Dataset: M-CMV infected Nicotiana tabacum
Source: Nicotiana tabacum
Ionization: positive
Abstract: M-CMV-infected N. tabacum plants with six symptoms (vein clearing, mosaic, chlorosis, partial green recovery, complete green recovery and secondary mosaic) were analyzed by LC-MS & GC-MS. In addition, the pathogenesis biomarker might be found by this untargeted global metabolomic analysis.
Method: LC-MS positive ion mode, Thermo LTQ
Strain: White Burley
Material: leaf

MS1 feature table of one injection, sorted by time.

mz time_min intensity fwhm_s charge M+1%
854.6 5.26 1.0e4 6 - -
666.3 5.27 5.3e4 2 - -
696.4 5.27 5.0e4 2 - -
289.2 5.27 4.9e4 2 - -
483.5 5.27 2.3e4 4 - -
739.5 5.27 2.2e4 3 - -
549.6 5.27 2.2e4 5 - -
122.9 5.27 1.9e4 3 - -
883.2 5.27 1.8e4 8 - -
290.3 5.27 1.7e4 3 - -
904.2 5.27 1.5e4 2 - -
606.9 5.27 1.4e4 3 - -
906.5 5.27 1.4e4 7 - -
665.6 5.27 1.3e4 3 - -
975.8 5.27 1.3e4 4 1 51
628.8 5.27 1.2e4 6 - -
756.1 5.27 1.1e4 3 - -
427.4 5.27 1.1e4 5 - -
622.6 5.27 1.0e4 8 - -
411.4 5.27 9.6e3 7 - -
674.9 5.28 2.9e4 5 - -
738.5 5.28 1.7e4 7 - -
668.3 5.28 1.5e4 3 - -
373.4 5.28 1.4e4 2 - -
909.1 5.28 1.4e4 5 - -
781.7 5.28 1.3e4 3 1 65
639.6 5.28 1.3e4 2 - -
815.8 5.28 1.3e4 7 1 54
769.5 5.28 1.2e4 7 - -
840.6 5.28 1.2e4 12 - -
274.3 5.28 1.1e4 8 - -
773.9 5.28 1.0e4 6 - -
95.5 5.28 5.0e4 3 - -
695.9 5.28 2.3e4 3 - -
497.6 5.28 1.9e4 3 - -
217.1 5.28 1.8e4 9 - -
734.9 5.28 1.4e4 3 - -
651.8 5.28 1.4e4 3 - -
663.7 5.28 1.2e4 2 - -
193.2 5.28 1.1e4 5 - -
